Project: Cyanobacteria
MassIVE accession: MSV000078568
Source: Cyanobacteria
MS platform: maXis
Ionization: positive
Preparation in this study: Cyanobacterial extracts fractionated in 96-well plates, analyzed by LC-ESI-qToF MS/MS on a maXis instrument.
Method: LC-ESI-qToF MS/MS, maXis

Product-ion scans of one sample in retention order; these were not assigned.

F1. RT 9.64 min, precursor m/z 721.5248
# ++++ above 50% of base peak
721.521
# ++ 5-20%
719.519; 718.802; 719.480; 226.952; 719.809; 718.555; 226.178; 685.433; 164.921; 494.575; 273.189; 287.161; 719.585; 491.266; 719.397; 203.158; 258.146; 466.532; 145.065; 158.963; 497.244

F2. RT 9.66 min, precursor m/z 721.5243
# ++++ above 50% of base peak
721.521
# ++ 5-20%
719.498; 226.950; 719.574; 480.544; 177.093; 685.426; 470.272; 717.503; 377.371; 430.918; 533.368; 556.481; 718.467; 446.882; 466.525; 494.561; 430.954; 719.630; 201.078; 300.196; 335.164

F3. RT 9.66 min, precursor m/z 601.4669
# ++++ above 50% of base peak
601.463
# ++ 5-20%
599.433; 226.956; 430.920; 142.936; 598.405; 599.556; 362.939; 599.363; 598.321; 273.193; 352.803; 599.905; 214.152; 228.957; 262.200; 463.793; 142.960; 173.087; 257.097; 294.937; 347.218

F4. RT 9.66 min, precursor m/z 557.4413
# ++++ above 50% of base peak
557.438
# ++ 5-20%
554.379; 555.844
# + below 5%
554.574; 477.858; 428.330; 519.001; 99.117; 268.304; 554.698; 517.542; 541.586; 527.341; 235.121; 552.142; 142.941; 216.926; 555.418; 555.584; 516.759; 555.348; 554.879

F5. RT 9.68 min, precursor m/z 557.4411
# ++++ above 50% of base peak
557.439
# ++ 5-20%
554.376; 554.902; 555.871
# + below 5%
216.941; 520.559; 554.822; 555.417; 268.298; 182.888; 299.087; 418.792; 555.496; 352.898; 553.931; 226.945; 277.116; 372.166; 425.272; 508.348; 313.775; 541.550

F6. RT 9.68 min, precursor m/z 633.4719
# ++++ above 50% of base peak
633.472
# ++ 5-20%
362.926; 226.951; 631.441; 430.919; 630.484; 262.175; 158.966
# + below 5%
498.902; 449.264; 489.337; 164.920; 317.286; 470.341; 111.048; 142.056; 354.204; 490.345; 570.343; 609.008; 193.123; 205.080

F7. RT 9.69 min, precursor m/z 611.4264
# ++++ above 50% of base peak
611.426
# ++ 5-20%
609.550; 603.989; 339.339; 576.888; 356.200; 288.248; 577.405; 357.208; 601.492; 274.267; 355.180; 340.333; 142.944; 349.258; 404.934; 429.255; 502.513; 264.267; 359.226; 541.009; 590.485

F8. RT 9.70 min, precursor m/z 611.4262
# ++++ above 50% of base peak
611.425
# ++ 5-20%
609.412; 214.154; 311.333; 144.933; 160.952; 282.314; 472.885
# + below 5%
330.242; 290.293; 439.371; 482.566; 226.939; 187.113; 274.259; 267.177; 529.346; 578.372; 324.240; 443.410; 158.998; 243.171

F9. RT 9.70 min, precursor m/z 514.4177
# ++++ above 50% of base peak
514.418
# ++ 5-20%
511.323; 512.322; 226.950; 308.883; 219.110; 243.941; 493.568; 508.356; 512.426; 242.929; 475.474; 142.947; 392.743; 509.591; 471.123; 482.308; 511.592; 511.440; 309.898; 493.328; 238.906

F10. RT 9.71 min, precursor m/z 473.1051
# ++++ above 50% of base peak
470.391
# +++ 20-50%
473.103; 471.103
# ++ 5-20%
471.329; 471.393; 172.115; 469.385; 235.134; 308.841; 325.025; 226.949; 425.342; 116.055; 192.063; 128.143; 269.963; 286.031; 397.146
# + below 5%
470.326; 470.488

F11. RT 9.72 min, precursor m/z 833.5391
# ++++ above 50% of base peak
833.533
# +++ 20-50%
494.576; 831.526
# ++ 5-20%
664.407; 830.662; 226.952; 623.377; 373.119; 626.340; 498.312; 566.898; 569.331; 570.326; 831.599; 430.911; 559.291; 315.108; 713.550; 816.540; 577.307; 201.031; 329.131

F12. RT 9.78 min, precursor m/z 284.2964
# ++++ above 50% of base peak
284.296
# + below 5%
235.259; 122.123; 247.234; 243.897; 153.165; 206.148; 224.240; 201.183; 268.301; 277.033; 170.165; 229.221; 270.081

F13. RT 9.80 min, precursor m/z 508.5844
# ++++ above 50% of base peak
508.583
# ++ 5-20%
142.938
# + below 5%
492.477; 284.329; 270.312; 505.812; 387.374; 443.302; 506.563; 505.354; 474.470; 495.439; 208.897; 453.787; 195.000; 271.322; 373.208; 199.833; 265.109; 427.006; 506.433; 285.346

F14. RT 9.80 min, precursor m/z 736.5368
# ++++ above 50% of base peak
736.536
# ++ 5-20%
733.549; 670.372; 522.597; 498.899; 226.950; 734.547; 135.086; 362.929; 226.912; 462.843; 271.243; 523.628; 200.027; 483.317; 301.215; 158.962; 359.219; 733.480; 480.548; 599.441; 734.653

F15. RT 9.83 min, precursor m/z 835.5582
# ++++ above 50% of base peak
833.530; 835.553
# +++ 20-50%
665.391; 226.953; 201.035; 497.307
# ++ 5-20%
498.309; 624.393; 495.572; 566.896; 771.492; 666.384; 765.538; 164.917; 747.463; 291.189; 831.617; 409.150; 623.370; 577.295; 494.562; 817.534

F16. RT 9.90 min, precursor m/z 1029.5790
# ++++ above 50% of base peak
961.583; 962.586
# +++ 20-50%
963.592
# ++ 5-20%
964.593; 659.368; 1029.566; 660.366
# + below 5%
505.889; 269.197; 502.233; 699.361; 705.383; 960.421; 705.329; 745.320; 695.428; 984.558; 1027.648; 461.147; 995.807; 421.135; 497.316

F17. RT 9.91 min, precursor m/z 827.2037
# ++++ above 50% of base peak
825.205; 827.198; 824.210; 823.202
# +++ 20-50%
825.557; 461.368
# ++ 5-20%
573.353; 462.379; 789.227; 493.339; 823.539; 497.357; 499.344; 495.330; 787.220; 252.142; 651.304; 458.360; 575.372; 609.275; 825.501; 211.121

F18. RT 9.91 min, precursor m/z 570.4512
# ++++ above 50% of base peak
570.447
# ++ 5-20%
568.500; 568.438; 195.085; 551.481; 296.873; 480.541; 550.519; 282.340; 522.574; 158.969; 531.479; 180.170; 282.289; 550.469; 164.927; 299.306; 233.187; 282.317; 312.333; 315.171; 341.206

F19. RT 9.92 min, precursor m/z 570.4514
# ++++ above 50% of base peak
570.448
# ++ 5-20%
568.501; 550.487; 398.323; 107.090; 567.590
# + below 5%
230.152; 282.291; 300.303; 532.464; 313.181; 282.321; 529.019; 291.110; 541.354; 286.240; 290.180; 555.392; 284.281; 251.196; 172.117; 226.952

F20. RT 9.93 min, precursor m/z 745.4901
# ++++ above 50% of base peak
745.485
# +++ 20-50%
497.307
# ++ 5-20%
164.921; 498.305; 743.558; 239.238; 499.306; 743.500; 489.249; 741.579
# + below 5%
142.936; 235.118; 469.287; 111.117; 226.953; 743.604; 117.097; 261.250; 619.495; 129.104; 450.343; 232.908

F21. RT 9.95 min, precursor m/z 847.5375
# ++++ above 50% of base peak
847.532
# +++ 20-50%
545.302
# ++ 5-20%
544.296; 543.295; 546.311; 845.624; 491.984; 232.903; 695.609; 845.506; 844.561; 436.869
# + below 5%
227.145; 149.132; 769.571; 407.295; 710.533; 101.020; 203.171; 370.275; 544.438; 93.075

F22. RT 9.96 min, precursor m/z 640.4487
# ++++ above 50% of base peak
640.444
# ++ 5-20%
637.458
# + below 5%
638.570; 615.270; 638.468; 572.364; 617.563; 636.907; 155.171; 638.752; 136.917; 630.964; 504.311; 150.074; 543.723; 214.150; 572.454; 636.414; 340.207; 383.216; 395.184; 415.251

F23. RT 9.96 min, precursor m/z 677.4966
# ++++ above 50% of base peak
677.496
# +++ 20-50%
164.924
# ++ 5-20%
640.439; 675.419; 675.461; 673.529; 675.515; 674.424; 401.344; 437.287; 207.211; 375.286; 496.294; 567.422; 236.129; 570.870; 675.613; 387.271; 586.535; 644.560; 199.096; 372.327

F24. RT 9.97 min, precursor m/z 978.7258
# ++++ above 50% of base peak
978.720
# ++ 5-20%
848.585; 624.371; 764.530; 849.591; 960.705; 961.704; 708.455; 836.584; 975.646; 806.568; 600.497; 771.518; 778.561; 199.058; 554.370; 792.552; 976.711
# + below 5%
640.398; 807.577; 638.403; 850.610

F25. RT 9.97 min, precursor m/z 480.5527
# ++++ above 50% of base peak
480.548
# + below 5%
270.318; 478.224; 442.305; 228.277; 284.331; 478.537; 156.135; 442.107; 448.208; 462.469; 463.283; 239.142; 256.262; 326.339; 478.315; 168.081; 242.289; 478.346; 256.304; 266.086; 349.209

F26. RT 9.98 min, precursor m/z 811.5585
# ++++ above 50% of base peak
811.554
# +++ 20-50%
569.335; 497.309
# ++ 5-20%
385.180; 745.485; 809.571; 185.044; 146.115; 201.039; 611.388; 498.308; 232.906; 373.109; 808.628; 415.149; 639.399; 808.572; 429.175; 300.897; 241.079; 181.048; 471.221

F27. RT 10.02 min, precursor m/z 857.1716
# ++++ above 50% of base peak
819.192; 857.168; 855.167; 823.186; 821.190; 495.339; 785.213; 783.213
# +++ 20-50%
749.228; 747.233; 820.197; 817.183; 533.309; 645.296; 822.182; 784.214; 745.238; 459.355; 531.312; 781.225; 853.582; 681.274

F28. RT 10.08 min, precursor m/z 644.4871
# ++++ above 50% of base peak
644.488; 640.941; 641.444; 164.919; 640.439
# +++ 20-50%
416.313; 642.418; 474.329; 641.952; 642.459; 121.030; 641.545; 184.897; 439.269; 642.685; 283.157; 180.079; 299.192; 339.194; 602.445; 574.492
# ++ 5-20%
261.149

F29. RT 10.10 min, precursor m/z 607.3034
# ++++ above 50% of base peak
164.921
# +++ 20-50%
142.938
# ++ 5-20%
210.925; 166.919; 523.277; 541.284; 604.461; 604.521; 603.451; 540.326; 604.416; 557.556; 196.099; 203.986; 252.886; 282.310; 605.361; 567.478; 181.048; 538.583; 592.386; 604.916

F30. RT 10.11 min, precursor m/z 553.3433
# ++++ above 50% of base peak
497.279
# +++ 20-50%
498.282
# ++ 5-20%
142.939; 441.219; 499.286; 551.626; 551.577; 550.456; 518.352; 481.231; 376.064
# + below 5%
550.510; 550.624; 341.739; 385.164; 512.306; 516.297; 535.590; 352.784; 442.210; 461.241; 500.278

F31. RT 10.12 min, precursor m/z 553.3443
# ++++ above 50% of base peak
497.277; 498.279
# ++ 5-20%
442.215; 142.938; 441.214; 499.280; 158.912; 385.142; 386.161; 394.431; 551.319; 270.321; 550.015; 551.622; 551.372; 551.416; 327.195; 515.297; 534.567; 539.318; 417.736; 475.060

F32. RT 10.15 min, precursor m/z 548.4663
# ++++ above 50% of base peak
548.466
# +++ 20-50%
497.280
# ++ 5-20%
546.441; 545.401; 545.370; 509.476; 502.452; 370.270; 166.089; 499.249; 545.882; 275.265; 254.280; 147.119; 235.200; 277.150; 546.537; 545.453; 546.380; 546.411

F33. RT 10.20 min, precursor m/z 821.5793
# ++++ above 50% of base peak
821.575
# ++ 5-20%
565.336; 791.204; 604.205; 357.310; 818.616; 601.307; 142.942; 494.558; 725.229; 466.531; 785.031; 787.179; 460.210; 561.342; 198.088; 391.247; 819.627; 440.195; 479.376; 616.369; 522.586

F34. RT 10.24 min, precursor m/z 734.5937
# ++++ above 50% of base peak
734.590; 338.267
# +++ 20-50%
494.568
# ++ 5-20%
732.649; 731.601; 339.271; 716.573; 495.562; 362.930; 664.413; 520.404; 717.587; 730.440; 592.459; 265.209; 430.914; 394.250; 713.576; 184.057; 378.268; 480.547; 523.590

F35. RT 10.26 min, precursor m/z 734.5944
# ++++ above 50% of base peak
734.587
# +++ 20-50%
338.266
# ++ 5-20%
495.571; 732.543; 494.568; 732.629; 430.914; 731.456; 608.470; 642.575; 339.279; 506.362; 667.467; 492.235; 485.265; 730.421; 376.269; 535.424; 667.428; 732.897; 504.860; 520.403

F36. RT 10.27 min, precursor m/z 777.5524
# ++++ above 50% of base peak
777.548
# ++ 5-20%
774.525; 775.550; 707.328; 571.340; 773.505; 463.308; 158.970; 646.481; 774.622; 495.576; 733.490; 555.241; 310.219; 456.377; 634.413; 143.935; 441.265; 446.133; 607.317; 775.200; 522.579

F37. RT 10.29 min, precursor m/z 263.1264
# ++++ above 50% of base peak
263.126
# +++ 20-50%
261.134
# ++ 5-20%
252.861; 250.159; 242.869; 198.019; 164.822
# + below 5%
161.128; 191.982; 175.038; 68.953; 131.933; 215.107; 180.984

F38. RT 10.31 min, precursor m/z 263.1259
# ++++ above 50% of base peak
263.126; 261.131
# + below 5%
229.853; 261.022; 250.143; 128.951; 242.865

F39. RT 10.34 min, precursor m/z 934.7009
# ++++ above 50% of base peak
934.695
# ++ 5-20%
580.343; 804.559; 199.058; 762.554
# + below 5%
916.691; 720.503; 622.388; 594.361; 637.413; 320.259; 510.337; 805.560; 706.491; 551.339; 747.576; 792.569; 763.549; 707.485; 679.462; 229.067; 426.207

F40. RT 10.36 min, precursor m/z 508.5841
# ++++ above 50% of base peak
508.581
# ++ 5-20%
270.309; 506.566; 492.478
# + below 5%
316.803; 302.178; 493.474; 444.463; 188.108; 298.267; 256.299; 262.241; 469.805; 217.078; 469.328; 157.098; 443.409; 472.496; 133.106; 309.004; 457.454; 506.413

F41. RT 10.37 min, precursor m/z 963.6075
# ++++ above 50% of base peak
963.600
# ++ 5-20%
961.717; 961.591; 707.367; 659.361; 960.702; 563.479; 180.890; 369.306; 929.155; 264.282; 355.222; 507.350; 610.293; 615.353; 643.332; 658.234; 905.826; 503.247; 886.676; 960.873; 232.914

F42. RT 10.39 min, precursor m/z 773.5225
# ++++ above 50% of base peak
773.520
# +++ 20-50%
497.311; 494.564
# ++ 5-20%
770.619; 498.334; 499.308; 517.279; 332.830; 379.196; 203.055; 470.387; 430.941; 564.519; 643.499; 706.484; 179.181; 313.266; 544.466; 639.310; 770.694; 311.205; 378.837

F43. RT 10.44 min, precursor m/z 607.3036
# ++++ above 50% of base peak
164.920
# +++ 20-50%
210.926
# ++ 5-20%
142.939; 300.075; 166.924; 282.316; 605.401; 144.947; 577.541; 397.378; 139.914; 240.264; 485.406; 508.538; 605.063; 520.578; 603.453; 137.106; 283.325; 298.309; 290.292; 165.919

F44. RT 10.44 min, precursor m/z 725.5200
# ++++ above 50% of base peak
725.517
# +++ 20-50%
686.425
# ++ 5-20%
722.479; 723.591; 397.291; 723.290; 324.225; 687.335; 721.484; 685.429; 302.206; 480.237; 651.343; 142.939; 468.326; 653.341; 317.079; 451.281; 470.331; 666.779; 661.441; 711.530

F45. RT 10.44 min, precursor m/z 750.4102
# ++++ above 50% of base peak
709.381; 711.382
# +++ 20-50%
710.384
# ++ 5-20%
747.502; 712.385; 746.848; 747.854; 713.396; 748.510; 748.448; 494.565
# + below 5%
709.553; 475.425; 747.564; 748.850; 693.367; 495.565; 747.714; 107.047; 695.341; 142.939; 158.960

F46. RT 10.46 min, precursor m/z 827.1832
# ++++ above 50% of base peak
827.178
# +++ 20-50%
142.938; 825.179
# ++ 5-20%
601.319; 757.210; 791.209; 793.197; 824.567; 565.333; 537.348; 637.285; 144.935; 755.243; 673.275; 349.246; 753.230; 605.328; 645.291; 142.970; 580.051; 135.116; 825.548

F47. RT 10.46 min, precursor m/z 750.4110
# ++++ above 50% of base peak
709.381
# +++ 20-50%
711.384; 710.384; 712.384
# ++ 5-20%
693.342; 695.365; 747.866
# + below 5%
709.486; 748.844; 746.851; 747.666; 697.346; 138.051; 494.559; 709.255; 694.358; 449.271; 747.521; 750.405; 420.365; 746.779; 305.273

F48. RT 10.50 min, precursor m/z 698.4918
# ++++ above 50% of base peak
698.486
# +++ 20-50%
562.521
# ++ 5-20%
563.519; 226.954; 469.283; 691.919; 566.922; 430.930; 567.911; 156.987; 566.864; 494.579; 533.419; 279.186; 634.381; 251.212; 607.382; 694.564; 181.126; 356.278; 535.554; 137.134

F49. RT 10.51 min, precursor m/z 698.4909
# ++++ above 50% of base peak
698.489
# +++ 20-50%
562.517
# ++ 5-20%
563.524; 469.283; 695.497; 634.410; 630.411; 272.197; 327.164; 696.606; 149.062; 563.850; 419.236; 146.119; 430.915; 326.221; 552.326; 379.175; 679.620; 226.955; 491.389; 576.520

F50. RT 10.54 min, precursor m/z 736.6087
# ++++ above 50% of base peak
736.606
# +++ 20-50%
340.283; 494.565
# ++ 5-20%
341.283; 734.557; 494.387; 718.600; 666.442; 309.222; 508.396; 719.570; 361.265; 550.440; 734.438; 576.491; 635.497; 396.274; 733.547; 592.488; 322.232; 362.937; 522.410

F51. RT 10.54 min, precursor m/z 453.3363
# ++++ above 50% of base peak
453.333
# +++ 20-50%
187.038
# ++ 5-20%
188.048
# + below 5%
184.947; 301.138; 322.243; 200.869; 395.358

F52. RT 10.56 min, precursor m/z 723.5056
# ++++ above 50% of base peak
723.500
# +++ 20-50%
685.433
# ++ 5-20%
495.298; 721.502; 469.274; 719.440; 586.521; 496.286; 686.436; 720.582; 145.052; 185.041; 265.253; 719.549; 352.265; 311.272; 719.497; 108.097; 237.096; 254.280; 280.281; 685.530

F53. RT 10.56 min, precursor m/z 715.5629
# ++++ above 50% of base peak
715.557; 401.315
# +++ 20-50%
402.316
# ++ 5-20%
713.639; 473.335; 543.418; 647.550; 417.305; 515.365; 516.394; 712.571; 345.218; 713.499; 648.426; 460.318; 659.337; 713.566; 226.959; 603.389; 403.279; 645.423; 177.154

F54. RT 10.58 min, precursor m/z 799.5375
# ++++ above 50% of base peak
799.532
# ++ 5-20%
497.308; 543.292
# + below 5%
498.314; 313.272; 226.948; 251.160; 797.513; 97.030; 221.227; 544.298; 664.444; 522.600; 547.414; 545.414; 730.419; 734.601; 441.278; 795.557; 796.639; 239.239; 497.162

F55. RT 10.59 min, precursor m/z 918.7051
# ++++ above 50% of base peak
918.698
# +++ 20-50%
916.683
# ++ 5-20%
915.596; 916.603; 914.703; 914.593; 914.304; 915.706
# + below 5%
811.185; 329.135; 553.387; 900.634; 265.247; 561.176; 563.545; 604.329; 376.238; 581.383; 778.535; 875.180; 574.431; 648.461

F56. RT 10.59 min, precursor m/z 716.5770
# ++++ above 50% of base peak
716.574; 401.312
# +++ 20-50%
613.448; 402.316; 648.419; 473.328; 650.424; 714.423; 403.323
# ++ 5-20%
543.416; 614.450; 615.470; 646.399; 233.129; 418.367; 418.310; 588.493; 508.583; 135.053; 695.287; 714.555; 535.419

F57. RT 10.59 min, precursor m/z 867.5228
# ++++ above 50% of base peak
799.532; 800.535
# +++ 20-50%
593.275; 592.267
# ++ 5-20%
821.516; 497.304; 801.534; 594.277; 533.254; 543.286; 822.507; 142.939; 713.217; 347.197; 865.682
# + below 5%
662.442; 865.612; 499.304; 534.277; 711.206; 544.296; 534.242

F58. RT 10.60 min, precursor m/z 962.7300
# ++++ above 50% of base peak
962.728
# +++ 20-50%
960.704
# ++ 5-20%
799.536; 800.531; 497.347; 477.284; 439.269; 498.383; 454.305; 622.404; 563.371; 389.318; 548.336; 179.175; 621.406; 562.355; 313.235; 711.323; 564.406; 593.380; 801.583; 370.087

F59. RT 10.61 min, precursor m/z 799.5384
# ++++ above 50% of base peak
799.535
# ++ 5-20%
497.308; 543.293
# + below 5%
498.310; 313.271; 544.294; 243.082; 499.309; 239.236; 314.273

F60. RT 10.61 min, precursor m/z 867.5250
# ++++ above 50% of base peak
799.533
# +++ 20-50%
800.532; 801.539
# ++ 5-20%
593.273; 533.255; 592.268; 821.522; 543.288; 497.305; 594.273; 498.315
# + below 5%
709.218; 313.272; 802.539; 713.203; 736.601; 259.078; 299.072; 499.314; 865.485; 544.283; 561.167

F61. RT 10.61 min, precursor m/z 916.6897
# ++++ above 50% of base peak
916.686
# + below 5%
913.609; 913.775; 915.167; 552.357; 912.672; 147.121; 189.089; 451.416; 325.107; 645.504; 800.513; 142.932; 510.338; 641.552; 913.716; 685.435; 785.682; 166.909; 862.392; 901.519; 447.345

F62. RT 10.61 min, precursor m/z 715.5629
# ++++ above 50% of base peak
715.562; 613.454
# +++ 20-50%
401.311
# ++ 5-20%
614.459; 402.318; 698.557; 712.632; 713.587; 713.526; 615.463; 377.247; 537.462; 218.921; 320.255; 571.451; 711.611; 712.566; 648.444; 435.432; 444.252; 653.453; 711.765

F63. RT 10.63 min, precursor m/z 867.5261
# ++++ above 50% of base peak
799.538; 800.538
# +++ 20-50%
593.276; 801.543; 592.270; 497.308; 594.283
# ++ 5-20%
543.297; 802.547; 498.319; 533.255; 711.225; 865.126; 313.273; 822.524; 226.950; 347.197; 865.624; 534.258; 827.152; 821.519; 865.575
